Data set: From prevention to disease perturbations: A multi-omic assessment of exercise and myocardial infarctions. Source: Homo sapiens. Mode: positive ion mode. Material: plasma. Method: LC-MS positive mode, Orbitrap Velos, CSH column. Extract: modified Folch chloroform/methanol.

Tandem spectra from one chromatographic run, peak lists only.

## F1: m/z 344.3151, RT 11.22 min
strong (>30%): 284.2661 134.0316
medium (5-30%): 326.2476 288.2672 74.0381 327.1546 116.0896

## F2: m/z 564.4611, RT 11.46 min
strong (>30%): 270.2351 546.4694
medium (5-30%): 547.3367 321.2563

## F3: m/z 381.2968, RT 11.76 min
strong (>30%): 381.2954
weak (<5%): 128.9531 362.3058 211.0008 173.0944 121.9149 347.7025 275.3287

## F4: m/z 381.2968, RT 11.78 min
strong (>30%): 363.2852 321.0552
medium (5-30%): 322.9838 364.3926 322.1286 251.0064 336.6797 295.7508 307.3402 299.0014 320.2277 129.1065 339.0990 335.1570 296.9437 345.2897 195.1828 210.9567 237.1651 226.1710 215.1714 193.1800 137.0797 265.2261
weak (<5%): 189.1086 285.0504 235.2667 327.8872 245.2152 209.0965 293.2961 352.3484

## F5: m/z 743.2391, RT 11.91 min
strong (>30%): 725.6663 684.5417 724.9713 683.4883 685.4879 707.4819 184.0216 657.7260 726.5215 658.3472
medium (5-30%): 581.5295 623.5140 661.2323 680.9808 682.6633 680.0131 627.2744 669.2128 698.3471 667.5163 708.4089 571.3388 687.4406 613.8356 637.4340 619.3825 311.2965 699.1218 618.5564 700.1680 701.2166 554.1685 427.0903 709.1755 625.0605 609.5010

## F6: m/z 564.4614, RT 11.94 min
strong (>30%): 270.2935 546.4429
medium (5-30%): 321.1920
weak (<5%): 382.2183

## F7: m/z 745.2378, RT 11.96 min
strong (>30%): 184.0731
medium (5-30%): 164.9202 625.4201 667.4750 133.0852
weak (<5%): 335.3667

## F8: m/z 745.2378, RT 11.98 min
strong (>30%): 727.4844 728.5371 685.2394 686.0838 726.6597
medium (5-30%): 184.0700 687.1119 625.3516 724.6386 684.0776 709.4905 660.1955 699.2048 626.8436 714.9803 586.4041 313.2673 529.0939 697.1454 661.0269 659.3740 604.8509 602.4109 641.3649 542.4281 713.5008 688.0828 689.3810 663.4618 387.1996 334.3487 644.7338 669.0811 647.4269
weak (<5%): 375.7338 666.8632

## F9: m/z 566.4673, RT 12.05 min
strong (>30%): 566.4690 271.2827 270.2796
medium (5-30%): 322.2100 547.4570 321.2067 272.2861
weak (<5%): 548.4598 323.2124

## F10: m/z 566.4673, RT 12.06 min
strong (>30%): 547.5074 322.2735
medium (5-30%): 321.3170 548.4612 272.3148

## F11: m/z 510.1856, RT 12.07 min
strong (>30%): 237.0791 239.0758 238.0797

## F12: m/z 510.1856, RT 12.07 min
strong (>30%): 461.1227
medium (5-30%): 237.0730 239.0356 460.3325 238.0659

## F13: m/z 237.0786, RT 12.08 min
strong (>30%): 104.0823 219.2151
medium (5-30%): 179.1589 105.0380 175.0232 171.1892 159.1282 177.1275
weak (<5%): 109.1285 133.0657 153.1842 191.0623 169.1786 201.1492

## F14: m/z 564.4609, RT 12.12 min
strong (>30%): 270.2692 546.4572
medium (5-30%): 321.1818

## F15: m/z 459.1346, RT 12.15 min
strong (>30%): 237.0791
medium (5-30%): 163.0603 221.0841 355.0694 281.0510

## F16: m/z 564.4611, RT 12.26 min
strong (>30%): 270.2683 546.4356 321.1949
medium (5-30%): 382.2278

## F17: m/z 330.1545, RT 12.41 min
strong (>30%): 186.0190 312.3007 270.2578 313.2503 272.2126 288.9990
medium (5-30%): 244.9611 311.2972 157.0611 273.1154 302.2694 187.0699 211.2227 207.2120 166.0808 248.2180 185.0519 286.0609 197.1584 167.1312 292.1886 176.0604 95.0883 213.2317 145.1804 149.1294 217.1064
weak (<5%): 214.0947 271.1851 243.2473 241.1407 153.0865

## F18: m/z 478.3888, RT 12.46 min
strong (>30%): 460.2636 461.2951 419.1017
medium (5-30%): 417.9008 420.7813 420.0309 441.9739 435.8852 309.2545 468.8656 168.0344 392.9440 446.2944 401.9942 435.0286 402.7590 359.0159 433.0243 442.9212 293.3217 394.3396
weak (<5%): 268.3108 405.3491 425.8832 379.8749 422.3341 337.1593 437.4035 336.2746

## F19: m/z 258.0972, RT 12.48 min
strong (>30%): 241.1438 240.1488
medium (5-30%): 197.9637 226.1830 199.0083 199.8390 145.0895 186.1948 230.0608 171.1022 152.1274 109.0468 216.8673 176.2104 202.1239 187.9473 129.1046 252.0456
weak (<5%): 181.9990 187.0071 184.9470 230.8580 140.1660 89.0369

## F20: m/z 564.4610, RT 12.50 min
strong (>30%): 270.2913 546.4993
medium (5-30%): 321.2349
weak (<5%): 382.2671

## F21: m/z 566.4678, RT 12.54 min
strong (>30%): 566.4689 271.2827 270.2796
medium (5-30%): 322.2100 321.2066 547.4567
weak (<5%): 272.2861 383.2628 548.4595 323.2126 382.2592

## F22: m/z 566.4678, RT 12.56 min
strong (>30%): 271.3351 547.5089 322.2401
medium (5-30%): 321.2914 548.4777 272.3248 383.2885

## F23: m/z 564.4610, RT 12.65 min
strong (>30%): 270.2517 546.4148 321.1695
weak (<5%): 382.2258 508.3795

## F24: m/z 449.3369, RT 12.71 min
strong (>30%): 128.9531 164.9203 282.2761 366.7700 412.1054
medium (5-30%): 108.0239 182.9624 132.8967 106.9398 444.3932

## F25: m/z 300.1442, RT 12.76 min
strong (>30%): 282.2258 283.2788 240.0749 242.1684 215.0324
medium (5-30%): 239.1875 254.1781 207.1849 195.0378 115.1418 240.9765 93.0317 285.1979 164.1803 186.7896 155.1778 198.8666 122.0844 168.1059 256.9549 243.2726 124.1304 131.0195 132.1388 254.8533 268.2176 106.0975 235.1299 191.0350 95.0734 201.1959 169.2010 125.0406 197.1396 81.0873 277.1450

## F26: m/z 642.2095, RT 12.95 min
strong (>30%): 355.0700 237.0792
medium (5-30%): 281.0506 341.0177 285.0090 266.9988 223.0636 299.0617 359.0270
weak (<5%): 221.0839 371.0990

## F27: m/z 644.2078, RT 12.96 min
strong (>30%): 595.0023 357.0157 372.9985
medium (5-30%): 447.0765 355.0089 371.0743 609.1068 372.1571 356.0480 223.0251 579.2037 446.1029 445.1326 224.9931

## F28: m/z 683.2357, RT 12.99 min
strong (>30%): 665.6254 623.3751 558.5754 625.3781
medium (5-30%): 601.7837 666.6687 664.9941 624.4766 532.5385 622.3546 383.4210 638.5045 645.3300 461.1280 562.7356 595.0323 550.2863 607.4835 647.5805 569.9208 564.8904 195.0088 663.6780 598.8099 621.5808 521.5402 674.1198 268.2563 654.7692 651.0524 281.1679 646.7591 441.6954 537.5884 585.3723 476.4396

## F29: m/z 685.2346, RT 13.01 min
strong (>30%): 667.6050 668.4772
medium (5-30%): 666.7687 626.6978 625.2869 430.1842 569.5956 342.2155 649.1852 429.0891 655.0002 355.9122 608.8761 659.0164 623.6267 561.4001 462.9708 415.0556 243.2745 669.0878 657.4608 566.9570 465.2612 478.0869
weak (<5%): 509.5197 409.3946 565.4193 537.8365 431.1326 184.1156 624.3553 587.2533 676.7874

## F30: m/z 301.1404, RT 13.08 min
strong (>30%): 301.1370
medium (5-30%): 240.1537 283.2109 241.0930 245.0927 282.2732 265.1841 188.8819 273.2184 284.2947 171.1263 218.9364
weak (<5%): 292.1947 203.1183 226.2161 242.0793 269.2559 259.1364 83.0540 197.2195 242.7970 163.1543 280.9709 97.0865 149.1368 285.1747 193.1434 212.1844 232.9594 169.2059 116.9427 254.1914 159.1113
